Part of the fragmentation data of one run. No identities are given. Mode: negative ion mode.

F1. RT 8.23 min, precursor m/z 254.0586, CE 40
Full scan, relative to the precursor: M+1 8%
78.952   1.4
97.867   1.3
214.970   19.3
226.060   2.4
254.058   100.0

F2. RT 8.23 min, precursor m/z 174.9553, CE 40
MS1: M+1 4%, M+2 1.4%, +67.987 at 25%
118.965   31.5
146.960   100.0
160.976   4.4
174.955   15.7

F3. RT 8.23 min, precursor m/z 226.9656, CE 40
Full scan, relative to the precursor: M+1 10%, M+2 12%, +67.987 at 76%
70.998   4.7
86.993   5.1
92.995   3.4
102.988   12.3
114.988   16.4
130.983   85.0
140.996   4.2
142.993   7.5
158.978   100.0
159.009   3.2
163.000   5.8
178.994   8.0
181.074   6.6
206.990   9.2
207.009   3.5
210.975   4.4
214.967   25.8
214.992   4.4

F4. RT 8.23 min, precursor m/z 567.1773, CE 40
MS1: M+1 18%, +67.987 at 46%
54.002   12.5
112.985   100.0
114.989   21.9
130.984   26.8
158.978   91.4
180.974   22.2
226.969   36.5
294.958   36.3
295.233   26.3
300.999   30.5
363.221   34.4

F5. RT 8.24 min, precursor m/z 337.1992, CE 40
83.049   12.6
84.098   7.2
96.960   15.6
132.980   18.9
184.214   7.0
225.224   13.5
240.993   9.1
251.204   10.8
266.989   16.6
269.212   100.0
276.992   13.8
296.997   10.4
300.997   47.4
314.985   7.5
316.987   19.3
337.201   85.4

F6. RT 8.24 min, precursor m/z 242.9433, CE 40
59.013   33.6
118.965   14.2
146.960   71.7
160.976   3.0
174.955   100.0

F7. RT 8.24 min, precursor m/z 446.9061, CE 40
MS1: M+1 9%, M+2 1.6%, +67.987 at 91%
146.960   46.6
174.931   3.0
174.955   100.0
242.943   50.1
243.200   3.0
310.930   7.0
311.184   5.3

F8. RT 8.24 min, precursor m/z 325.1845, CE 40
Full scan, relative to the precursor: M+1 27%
51.901   2.1
80.894   2.4
183.014   9.6
197.027   20.2
255.194   2.5
264.964   2.3
264.993   6.1
284.998   6.7
289.133   2.3
300.987   19.1
304.990   8.0
307.236   2.3
325.184   100.0

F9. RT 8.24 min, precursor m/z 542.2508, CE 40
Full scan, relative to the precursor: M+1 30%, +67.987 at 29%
55.081   5.3
78.958   8.6
134.825   5.8
153.998   6.1
191.101   5.7
277.218   100.0
300.978   41.0
474.261   60.4

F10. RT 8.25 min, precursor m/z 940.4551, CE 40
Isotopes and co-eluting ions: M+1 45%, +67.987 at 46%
96.969   7.2
140.168   6.6
184.825   6.0
213.775   33.5
213.801   100.0
223.268   6.6
231.986   7.6
301.000   32.1
308.926   8.0

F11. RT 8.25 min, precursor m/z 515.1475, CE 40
118.966   3.2
146.960   39.2
174.955   100.0
213.783   5.7
242.943   48.3
310.930   16.7
311.186   4.7

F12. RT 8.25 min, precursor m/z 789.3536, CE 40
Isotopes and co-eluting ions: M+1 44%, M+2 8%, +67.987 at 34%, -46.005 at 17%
62.402   18.1
80.167   11.0
89.972   11.9
97.519   12.1
106.756   10.6
215.412   37.1
215.438   100.0
300.985   40.1
550.860   14.0

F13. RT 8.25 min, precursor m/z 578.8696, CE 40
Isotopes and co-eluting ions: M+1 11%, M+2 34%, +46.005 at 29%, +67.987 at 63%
66.082   7.7
70.944   7.7
99.009   7.8
102.956   83.4
112.985   46.7
118.909   8.9
170.946   23.4
214.771   19.7
214.797   100.0
238.932   48.9
248.964   12.9
294.110   8.3
300.979   25.2
306.919   43.8
425.454   10.0

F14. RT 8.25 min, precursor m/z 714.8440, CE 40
59.013   51.8
300.969   89.0
301.012   100.0
435.866   24.4
450.677   26.5
534.493   25.9
710.968   48.4

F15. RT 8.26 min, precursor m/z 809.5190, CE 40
111.918   17.0
124.046   16.9
159.091   22.8
300.981   100.0
404.238   17.5
523.971   18.0
710.934   22.7
711.056   28.7
774.349   19.3

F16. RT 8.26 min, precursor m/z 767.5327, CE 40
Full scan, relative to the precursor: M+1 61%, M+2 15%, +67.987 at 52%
66.941   37.1
255.236   52.0
279.236   100.0
300.970   68.0
301.007   74.8
331.407   41.8
369.734   36.2

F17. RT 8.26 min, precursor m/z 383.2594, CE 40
71.049   7.4
110.974   100.0
150.955   22.0
178.947   24.9
178.963   35.3
242.990   5.3
246.937   6.0
297.244   7.2
299.203   9.6
300.987   33.2
302.989   6.7
307.209   6.8
311.205   7.6
315.256   8.2
327.235   7.8
342.989   8.4
362.997   9.2
383.260   85.0

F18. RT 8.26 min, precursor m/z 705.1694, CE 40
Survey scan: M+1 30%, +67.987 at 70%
74.067   27.7
112.985   36.3
167.964   29.0
300.977   100.0
311.893   28.4

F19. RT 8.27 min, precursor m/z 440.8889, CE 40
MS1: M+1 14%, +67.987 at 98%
74.098   9.0
118.965   8.7
146.960   89.2
174.956   100.0
300.996   83.3
304.913   97.9
373.161   10.6
380.730   9.9
390.877   10.9

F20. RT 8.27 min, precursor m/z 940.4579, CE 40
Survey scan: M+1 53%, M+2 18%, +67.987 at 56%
110.022   32.4
263.251   32.1
277.222   33.0
300.967   87.6
301.022   100.0
301.086   30.9
307.752   31.4
336.039   32.9
501.864   33.5
710.180   34.8

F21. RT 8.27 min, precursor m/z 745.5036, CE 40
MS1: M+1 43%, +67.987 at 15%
78.958   18.4
152.995   19.2
171.007   4.5
213.792   34.6
255.233   46.2
279.233   100.0
301.002   8.0
745.504   20.3

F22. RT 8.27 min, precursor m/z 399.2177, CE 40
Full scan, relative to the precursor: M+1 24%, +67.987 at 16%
71.891   1.7
78.958   2.1
92.929   2.9
98.000   14.3
99.007   12.6
215.837   19.9
217.883   1.9
262.997   2.3
276.782   2.0
290.989   1.9
299.201   8.2
300.984   4.5
301.218   32.0
330.986   3.4
338.993   2.7
355.228   3.4
379.003   2.5
399.218   100.0

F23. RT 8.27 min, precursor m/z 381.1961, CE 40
69.954   1.5
118.966   3.7
124.018   1.5
146.962   4.5
160.978   4.7
174.957   5.6
176.961   5.2
183.105   2.3
225.011   3.6
244.950   2.1
257.073   2.0
258.107   1.8
267.094   2.3
295.230   3.4
300.054   2.4
300.967   3.4
301.008   8.6
313.241   3.1
329.147   2.4
331.162   2.4
335.224   1.7
340.989   3.3
347.158   2.0
349.170   7.8
351.188   6.9
353.205   4.1
379.185   3.9
381.195   100.0

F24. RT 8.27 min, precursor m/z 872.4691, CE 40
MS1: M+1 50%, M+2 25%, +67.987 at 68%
70.948   27.2
116.952   30.1
175.014   40.4
243.028   28.5
283.016   32.7
300.997   100.0
551.859   31.8
640.641   37.4

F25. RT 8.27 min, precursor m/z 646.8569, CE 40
60.087   21.4
70.083   18.4
141.056   21.4
300.975   100.0
301.017   50.0
388.702   20.8

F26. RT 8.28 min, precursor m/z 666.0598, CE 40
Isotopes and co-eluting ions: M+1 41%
130.038   20.2
155.180   21.2
218.149   22.1
221.746   33.7
244.214   25.2
300.970   43.7
301.014   26.3
656.660   25.2
666.056   100.0

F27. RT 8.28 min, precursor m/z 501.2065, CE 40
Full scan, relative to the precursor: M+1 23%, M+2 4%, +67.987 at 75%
112.985   100.0
155.108   3.1
180.975   8.2
214.163   22.4
214.189   10.7
279.236   3.9
297.244   80.3
300.984   10.2
365.231   93.2
433.221   3.8

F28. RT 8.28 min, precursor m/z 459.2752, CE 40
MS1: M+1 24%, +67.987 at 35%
98.000   30.4
99.009   24.1
112.985   5.9
115.106   6.6
147.939   6.3
213.893   5.4
213.914   100.0
299.206   17.6
300.997   29.9
301.222   18.2
339.001   6.6
355.234   9.4
369.947   5.5
371.240   6.3
391.267   18.6
399.217   99.6
459.272   39.2

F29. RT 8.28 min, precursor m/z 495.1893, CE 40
86.986   10.5
106.934   5.3
112.985   47.4
146.962   20.8
154.974   9.1
174.956   34.2
222.964   19.4
241.770   4.9
290.948   25.6
300.993   39.9
351.189   5.0
353.206   5.1
381.196   100.0
427.207   12.4
449.187   6.3

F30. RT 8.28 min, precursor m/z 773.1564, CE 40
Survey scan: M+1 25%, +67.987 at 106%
115.077   16.8
216.197   17.7
216.226   76.4
216.248   100.0
216.269   32.9
301.001   93.6
350.726   20.2
470.176   18.0

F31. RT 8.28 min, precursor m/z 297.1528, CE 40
155.107   44.0
157.088   9.7
171.102   29.7
251.242   9.2
279.233   100.0
295.228   13.4

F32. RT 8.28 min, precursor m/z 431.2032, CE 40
98.000   28.9
99.008   25.1
110.975   56.4
112.985   53.3
114.988   19.4
120.991   11.6
130.984   40.4
152.997   30.0
158.978   100.0
159.189   10.8
208.957   10.5
226.966   66.3
295.232   34.9
299.207   21.3
300.967   34.1
301.010   50.9
363.215   53.4
390.989   11.7
399.218   76.1
411.013   14.0

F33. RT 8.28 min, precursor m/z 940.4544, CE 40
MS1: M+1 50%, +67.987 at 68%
216.219   40.0
216.240   100.0
216.261   36.5
300.975   80.1
301.019   36.6
301.039   15.6
344.749   20.0
356.673   19.8
554.166   17.3
710.543   22.2
905.361   19.9

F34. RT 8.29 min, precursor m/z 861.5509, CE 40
68.083   46.6
208.143   48.7
281.251   64.9
300.904   63.1
300.970   86.7
301.025   100.0
649.980   52.0

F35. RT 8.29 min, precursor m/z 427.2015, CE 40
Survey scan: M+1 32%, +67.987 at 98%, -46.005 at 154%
86.986   3.5
112.984   14.9
154.974   4.7
222.960   10.1
225.011   3.3
290.952   3.9
301.001   13.1
349.171   3.9
351.191   6.4
353.204   3.7
381.196   100.0

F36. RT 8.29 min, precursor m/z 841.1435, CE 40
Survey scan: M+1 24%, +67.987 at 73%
88.033   36.9
242.902   31.7
300.993   100.0
460.133   30.9
745.515   30.9

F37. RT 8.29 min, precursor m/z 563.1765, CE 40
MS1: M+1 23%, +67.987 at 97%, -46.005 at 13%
112.985   55.4
146.963   30.4
154.975   12.9
174.956   82.2
222.964   24.7
242.946   9.0
290.949   49.3
300.971   21.2
301.012   17.5
381.197   100.0
427.207   20.4
449.192   23.5

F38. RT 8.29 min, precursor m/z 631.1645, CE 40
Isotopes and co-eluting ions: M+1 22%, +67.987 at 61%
104.005   10.2
146.961   10.8
174.957   17.5
208.256   10.1
214.192   65.1
214.219   100.0
294.898   11.6
300.978   33.3
381.201   13.6
503.309   10.3

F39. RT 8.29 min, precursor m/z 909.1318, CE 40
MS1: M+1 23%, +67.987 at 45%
74.057   17.3
241.847   18.3
301.000   100.0
323.014   23.0
486.980   19.3

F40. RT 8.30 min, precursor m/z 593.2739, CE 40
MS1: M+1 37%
54.034   5.8
78.958   38.3
96.969   7.7
129.913   7.0
152.995   86.2
221.747   13.1
223.002   11.1
241.015   10.1
265.935   6.8
277.218   47.3
294.953   7.2
300.985   21.2
315.051   9.8
412.835   7.8
419.815   8.8
593.274   100.0

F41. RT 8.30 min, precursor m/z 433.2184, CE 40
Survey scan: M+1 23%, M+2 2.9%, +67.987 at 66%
112.985   81.4
279.236   3.3
297.244   100.0
317.213   4.0
365.231   94.7

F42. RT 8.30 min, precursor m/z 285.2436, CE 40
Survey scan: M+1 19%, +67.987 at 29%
78.958   1.7
79.110   0.7
83.065   0.6
120.962   3.7
148.956   8.9
178.992   1.7
197.002   0.7
216.943   1.8
216.989   2.9
239.238   3.1
244.982   3.5
264.987   3.8
267.233   1.6
285.244   100.0

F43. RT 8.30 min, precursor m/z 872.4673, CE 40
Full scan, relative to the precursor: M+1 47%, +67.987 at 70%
219.083   23.6
259.946   21.9
301.005   100.0
712.592   25.5

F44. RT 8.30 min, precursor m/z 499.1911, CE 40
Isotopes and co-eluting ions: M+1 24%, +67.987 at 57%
96.089   6.7
110.976   17.3
111.984   5.7
112.097   5.8
112.985   44.5
114.989   5.5
130.984   17.6
158.977   32.0
178.964   6.2
214.209   100.0
226.969   20.2
231.149   5.8
294.959   7.5
295.231   16.1
300.987   32.1
301.023   6.7
363.221   23.0

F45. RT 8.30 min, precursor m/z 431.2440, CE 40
78.959   6.3
89.104   5.8
98.001   28.4
99.009   20.2
110.975   100.0
112.985   49.4
114.989   11.6
130.984   21.8
152.995   12.8
158.978   54.2
226.966   32.4
280.331   6.6
295.227   36.3
299.206   17.8
300.994   69.8
355.232   11.0
363.215   40.0
377.795   6.3
385.194   12.5
399.217   70.9
410.998   10.3
431.250   45.3

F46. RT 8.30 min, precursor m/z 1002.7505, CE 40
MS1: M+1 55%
83.003   11.7
123.080   13.4
236.960   14.6
272.948   15.6
279.233   64.9
281.251   36.9
300.981   100.0
301.022   28.4
709.433   23.1
1002.755   75.2

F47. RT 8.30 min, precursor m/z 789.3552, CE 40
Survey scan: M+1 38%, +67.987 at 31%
73.915   28.9
172.095   27.9
300.975   100.0
301.037   36.6
571.000   35.4
628.901   30.9
709.459   46.8
709.867   33.2

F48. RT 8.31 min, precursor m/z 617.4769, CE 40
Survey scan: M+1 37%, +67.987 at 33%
297.244   100.0
300.972   5.0
317.212   4.4
319.227   4.4
617.478   50.1

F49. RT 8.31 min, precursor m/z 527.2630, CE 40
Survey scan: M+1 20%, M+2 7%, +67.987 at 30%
98.000   20.1
99.008   20.7
127.037   7.2
189.929   6.2
216.008   60.7
233.799   8.7
251.790   6.2
295.002   6.8
299.205   11.2
300.985   16.6
301.217   45.7
313.984   6.6
355.231   7.8
399.218   81.6
421.207   9.2
432.769   6.9
441.186   7.6
459.282   23.4
467.205   100.0
479.587   7.1
527.262   43.7

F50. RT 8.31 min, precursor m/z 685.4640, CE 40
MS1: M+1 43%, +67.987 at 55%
297.244   100.0
300.983   30.0
365.237   58.1
406.719   14.1
515.329   17.1
590.987   15.7

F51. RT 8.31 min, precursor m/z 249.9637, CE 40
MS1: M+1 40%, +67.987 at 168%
80.974   8.6
112.985   100.0
113.988   94.1
140.837   5.3
146.970   4.6
181.978   6.2
215.180   65.6

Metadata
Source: Triticum aestivum
Instrument: Thermo Q Exactive HF-X Orbitrap
Strain: Zhoumai 22
Method: negative polarity, C18
Material: grain
Extract: 80% methanol
Sample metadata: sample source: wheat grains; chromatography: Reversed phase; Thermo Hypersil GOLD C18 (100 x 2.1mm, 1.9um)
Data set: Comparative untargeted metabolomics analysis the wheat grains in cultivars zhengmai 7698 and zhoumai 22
